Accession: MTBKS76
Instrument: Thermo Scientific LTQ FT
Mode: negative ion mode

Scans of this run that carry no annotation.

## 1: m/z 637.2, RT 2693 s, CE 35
593.0 999

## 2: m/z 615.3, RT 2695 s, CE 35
571.2 999

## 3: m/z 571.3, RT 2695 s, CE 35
207.1 179
220.9 106
247.1 166
304.0 104
347.8 999
348.7 169
349.7 85
409.0 36
416.8 31
469.0 334
470.2 44
501.9 47
502.8 172
503.9 77
511.5 37
523.6 77
524.6 51
525.7 95
526.6 118
527.2 913
528.3 91
552.5 41

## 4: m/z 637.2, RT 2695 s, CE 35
551.1 25
592.5 81
593.2 999

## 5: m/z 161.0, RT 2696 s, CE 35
74.9 28
85.2 55
99.1 27
101.0 47
113.0 136
114.9 39
125.0 420
127.0 33
129.8 84
130.9 49
143.0 51
160.9 999

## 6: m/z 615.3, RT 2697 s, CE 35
571.2 999
572.2 31

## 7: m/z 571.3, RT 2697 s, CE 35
207.1 137
220.7 113
247.2 76
304.1 105
305.2 29
347.2 48
347.9 907
348.9 205
349.9 117
409.2 40
469.1 350
470.1 64
501.4 34
502.1 138
502.9 108
504.0 40
512.8 37
523.7 116
524.7 74
526.0 58
527.2 999
528.2 164

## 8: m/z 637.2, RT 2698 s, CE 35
593.0 999

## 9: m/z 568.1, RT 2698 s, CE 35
207.0 199
218.8 34
304.0 116
322.7 31
347.8 999
348.9 24
407.2 173
408.2 33
417.1 24
432.4 25
495.3 20
498.9 21
500.8 127
509.0 36
510.8 26
520.4 34
521.1 39
521.9 29
522.9 21
524.9 29

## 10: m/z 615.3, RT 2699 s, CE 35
571.2 999
572.1 50

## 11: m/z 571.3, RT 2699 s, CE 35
189.1 38
206.9 168
208.1 39
220.9 91
247.2 77
304.1 146
347.8 999
348.9 159
349.8 114
354.0 36
408.9 37
416.1 27
416.8 42
469.1 161
480.5 23
502.8 160
503.9 87
523.9 137
524.9 41
525.7 149
527.2 855
528.2 74

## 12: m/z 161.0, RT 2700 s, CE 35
89.0 37
92.7 41
97.4 37
101.0 165
112.9 212
115.8 51
116.9 43
124.9 608
125.9 33
128.8 63
131.0 88
142.0 47
143.2 54
161.0 999

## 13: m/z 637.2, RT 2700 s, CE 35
590.8 30
593.0 999

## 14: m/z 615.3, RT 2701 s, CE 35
571.1 999
572.2 63

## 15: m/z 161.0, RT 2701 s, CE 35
58.9 20
72.8 32
88.8 15
92.8 30
100.9 21
112.8 45
115.5 24
116.9 21
124.9 331
125.8 35
126.9 40
131.1 101
132.1 15
142.9 63
160.9 999

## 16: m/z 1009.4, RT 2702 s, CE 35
961.1 33
962.1 33
963.2 999
964.2 51

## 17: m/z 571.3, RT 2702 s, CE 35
207.0 146
208.1 26
220.9 49
246.8 29
304.0 108
305.3 37
347.8 999
348.9 205
350.0 96
409.2 36
416.7 43
469.1 156
470.0 39
502.2 38
502.8 175
503.7 72
523.8 223
524.9 91
525.8 85
527.0 969
528.0 124
552.4 40

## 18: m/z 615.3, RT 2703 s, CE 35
567.9 22
571.2 999
572.2 56

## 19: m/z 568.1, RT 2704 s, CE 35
207.0 182
218.9 44
303.9 138
322.9 34
347.8 999
348.7 27
407.2 35
430.5 23
432.7 35
498.9 25
500.8 68
508.8 26
510.8 23
520.1 33
523.0 27
551.0 28

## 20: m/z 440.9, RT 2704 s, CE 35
160.9 90
162.6 112
174.9 21
218.9 999
219.8 120
220.8 716
221.8 49
286.9 122
289.0 47
356.0 21
371.9 23
372.8 158
373.8 60
380.9 69
393.4 22
394.5 77
395.2 50
395.8 33
396.7 87
421.2 24

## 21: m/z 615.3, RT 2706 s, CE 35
567.9 45
568.9 31
571.1 999
572.2 68

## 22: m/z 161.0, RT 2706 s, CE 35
88.9 49
92.7 42
101.0 132
113.0 193
114.8 68
115.9 16
117.1 66
125.0 455
131.1 106
143.0 119
161.0 999

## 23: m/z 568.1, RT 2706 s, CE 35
207.1 161
219.0 49
304.0 156
347.8 999
348.9 38
498.7 58
499.8 35
500.9 80
510.8 24
521.0 25
521.8 23
524.3 34
549.1 23

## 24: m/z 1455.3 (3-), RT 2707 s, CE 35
1401.7 222
1407.7 261
1411.6 325
1412.6 336
1413.3 289
1415.5 313
1416.2 387
1417.0 749
1417.9 244
1418.8 263
1419.8 240
1421.4 400
1422.4 774
1423.2 852
1425.7 224
1426.5 532
1427.3 702
1428.1 891
1428.9 511
1432.8 628
1433.8 999
1434.7 738

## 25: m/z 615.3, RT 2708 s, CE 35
545.7 23
546.8 25
567.7 62
569.0 40
571.1 999
572.2 69
613.4 24

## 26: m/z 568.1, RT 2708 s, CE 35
206.9 203
218.8 51
303.9 154
323.0 39
347.9 999
348.9 45
432.9 27
498.6 39
499.9 21
500.9 103
508.9 31
510.9 43
521.7 42
523.0 33
537.0 23

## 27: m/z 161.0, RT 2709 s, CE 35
89.0 38
90.9 21
92.9 36
113.0 81
116.0 32
125.0 558
127.1 81
129.0 40
131.0 119
131.8 93
142.7 43
161.0 999

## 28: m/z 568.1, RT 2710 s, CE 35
207.1 122
304.1 174
347.2 68
347.8 999
348.8 49
498.3 32
499.3 28
500.8 111
509.1 22
510.9 26
520.4 62
521.5 32
522.6 36
524.7 31

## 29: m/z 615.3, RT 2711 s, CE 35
462.9 22
545.6 21
567.8 46
569.6 23
571.1 999
572.2 82
613.3 34

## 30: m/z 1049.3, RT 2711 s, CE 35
422.7 70
465.1 65
507.0 145
523.9 27
524.7 243
625.3 82
668.0 808
669.1 89
710.0 999
711.0 81
727.8 308
830.0 26
885.3 31
892.3 25
932.5 43
969.6 32
981.1 24
1002.3 155
1003.3 126
1004.1 77
1005.1 88
1025.7 46

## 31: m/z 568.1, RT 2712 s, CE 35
206.9 230
304.1 180
347.9 999
498.4 21
500.6 116
508.9 36
521.8 49
523.0 34
534.4 21

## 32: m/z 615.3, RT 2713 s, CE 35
545.9 47
546.8 21
567.7 61
568.6 34
571.1 999
572.1 82

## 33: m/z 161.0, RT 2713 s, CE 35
70.9 28
84.9 36
89.0 61
113.1 137
114.4 21
116.1 102
117.1 42
125.0 468
129.0 38
130.9 165
142.9 35
160.9 999

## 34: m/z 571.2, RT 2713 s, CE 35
207.1 39
304.1 39
347.7 228
348.9 75
349.9 35
502.9 33
523.7 32
525.7 24
527.1 999
528.2 155
529.2 21

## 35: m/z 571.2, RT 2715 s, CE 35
207.1 39
304.2 35
347.9 206
349.0 21
527.1 999
528.3 168

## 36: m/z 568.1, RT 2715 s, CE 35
207.0 245
219.0 47
304.1 195
322.7 31
324.9 30
347.4 196
348.0 999
498.0 62
498.9 48
499.8 26
500.8 117
510.8 23
520.8 57
522.1 60
523.0 37
524.6 30
548.8 28

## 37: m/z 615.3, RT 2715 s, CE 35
545.8 34
546.8 33
567.8 67
568.8 43
571.1 999
572.2 67

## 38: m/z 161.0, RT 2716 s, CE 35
82.8 14
85.9 21
88.8 30
92.8 17
97.0 19
102.0 20
112.8 49
115.9 22
117.0 27
120.9 19
124.9 277
128.7 14
131.1 116
133.0 27
143.0 98
161.0 999

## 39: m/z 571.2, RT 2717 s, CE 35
207.0 24
304.1 35
347.8 185
349.9 23
502.8 38
523.7 35
524.8 29
527.1 999
528.1 159

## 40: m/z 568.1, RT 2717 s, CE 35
207.1 217
219.0 30
304.1 195
322.7 20
347.2 26
347.9 999
498.8 23
499.7 29
500.8 117
508.8 29
510.9 45
517.0 21
520.2 31
520.9 37
521.9 64
522.8 40
524.7 25

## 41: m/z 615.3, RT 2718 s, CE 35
460.7 29
462.8 42
478.8 26
545.6 33
546.6 111
547.8 65
567.7 169
568.6 42
569.7 33
571.1 999
572.2 74
613.5 57

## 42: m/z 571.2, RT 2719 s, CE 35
207.0 27
304.1 21
347.9 190
348.8 69
350.0 20
502.8 54
523.8 31
525.8 24
527.1 999
528.1 175

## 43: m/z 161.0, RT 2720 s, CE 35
84.9 106
100.9 100
113.1 96
125.0 298
131.1 100
142.8 136
161.0 999

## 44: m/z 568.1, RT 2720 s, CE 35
206.9 189
219.1 29
304.1 170
322.8 29
347.7 999
348.7 34
432.9 23
484.4 23
499.7 58
500.7 47
508.9 29
520.6 27
521.6 32
522.5 41

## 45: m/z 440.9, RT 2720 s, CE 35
160.8 92
162.3 25
163.0 88
218.9 999
219.9 195
220.9 941
221.7 60
286.8 132
287.8 25
288.9 89
304.8 23
311.1 31
356.8 35
371.0 28
371.8 45
372.7 207
373.9 32
393.6 32
394.8 126
396.3 107
397.4 27
421.6 31

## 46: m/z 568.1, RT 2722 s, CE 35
207.0 201
219.0 41
304.1 236
305.0 41
324.9 23
347.8 999
348.8 37
430.5 33
484.9 22
498.3 43
500.1 31
500.9 106
509.1 31
510.7 45
520.8 51
521.8 42
522.7 26

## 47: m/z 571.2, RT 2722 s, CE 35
206.9 32
304.1 37
347.9 281
348.9 50
349.8 32
502.7 56
523.7 42
527.2 999
528.3 143

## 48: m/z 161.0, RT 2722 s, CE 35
72.7 14
82.9 21
88.9 18
92.9 29
101.0 28
112.8 149
115.0 18
124.9 611
126.0 14
133.7 15
143.0 69
143.9 19
160.9 999

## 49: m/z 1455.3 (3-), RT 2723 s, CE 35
1404.8 228
1406.3 221
1407.8 274
1412.9 452
1413.7 276
1414.8 230
1415.8 409
1416.7 578
1418.5 479
1419.4 414
1421.8 679
1422.7 675
1423.6 433
1426.3 503
1427.0 506
1427.7 916
1428.7 826
1429.6 436
1432.5 312
1433.5 774
1434.5 999
1438.1 207

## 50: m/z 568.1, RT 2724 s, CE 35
207.0 154
219.0 55
304.1 156
347.9 999
348.9 23
432.5 21
498.9 48
500.8 93
508.9 26
510.8 31
521.7 78
524.6 23

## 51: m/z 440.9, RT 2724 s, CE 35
161.0 97
162.9 76
218.9 999
219.9 291
221.0 767
222.0 43
286.9 170
288.1 26
288.9 65
371.7 28
372.8 227
373.9 58
393.3 23
394.7 86
396.1 72
396.9 43
420.9 31

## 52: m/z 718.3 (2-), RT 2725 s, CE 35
578.1 29
649.2 92
650.3 29
651.1 29
670.7 21
672.4 280
673.2 86
674.2 25
687.3 25
695.3 999
1345.4 164
1346.5 114

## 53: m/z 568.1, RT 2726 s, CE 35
207.1 135
218.8 25
304.2 160
322.7 32
324.9 31
347.9 999
349.0 53
498.8 61
499.9 47
500.7 51
508.6 35
520.8 41
521.7 59
522.6 41
524.7 34
548.8 20

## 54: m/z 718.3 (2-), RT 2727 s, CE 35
577.9 35
649.2 94
650.3 29
658.9 20
671.0 20
672.4 262
673.3 163
674.3 36
685.1 25
695.3 999
1345.4 205
1346.4 146

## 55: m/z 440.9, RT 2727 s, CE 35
160.9 155
162.9 97
219.0 990
219.9 176
220.9 999
221.9 29
286.8 216
287.8 20
288.9 59
303.0 27
304.9 47
356.8 34
371.7 32
372.9 189
373.9 68
383.0 25
395.0 102
396.1 115
396.9 84
397.7 34
403.0 21
420.9 21

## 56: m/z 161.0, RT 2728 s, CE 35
87.0 21
89.1 27
98.9 23
113.1 99
114.8 31
116.0 35
116.9 39
118.0 47
125.0 418
131.1 69
143.0 89
143.6 19
161.0 999

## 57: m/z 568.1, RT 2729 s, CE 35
207.1 148
218.9 46
304.1 124
322.8 36
347.8 999
348.9 26
432.8 24
498.8 20
499.7 32
500.8 117
509.0 26
521.8 37
522.9 32

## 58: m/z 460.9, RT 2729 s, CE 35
161.0 43
218.9 112
304.1 21
324.7 25
392.9 28
402.8 999
403.9 142
413.8 41
414.7 33
415.7 77
416.9 37

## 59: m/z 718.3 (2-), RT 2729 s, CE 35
496.6 22
578.1 36
649.2 173
650.3 48
651.1 41
652.8 23
658.7 28
670.7 36
671.5 58
672.2 243
673.0 497
674.2 123
675.1 68
695.3 999
696.2 47
701.0 29
1345.5 229
1346.4 139

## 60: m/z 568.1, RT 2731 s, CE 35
207.0 248
219.0 33
304.0 159
347.8 999
432.6 31
498.8 60
500.8 96
510.5 33
520.9 25
521.8 96
522.8 46
524.8 39

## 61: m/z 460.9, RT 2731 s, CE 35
160.9 43
218.9 95
392.9 47
402.8 999
403.8 145
413.8 56
414.6 39
415.7 57

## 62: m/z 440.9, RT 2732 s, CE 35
160.9 82
162.9 93
218.8 999
219.8 119
220.8 799
286.8 110
288.3 38
289.1 79
304.9 57
371.5 46
372.7 197
373.6 39
394.1 26
394.7 101
396.0 45
396.7 40

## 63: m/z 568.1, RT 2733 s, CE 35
207.0 216
219.0 27
304.1 175
324.7 25
347.8 999
348.8 41
498.8 42
499.9 50
500.8 59
507.1 23
521.4 81
522.8 32
534.0 21
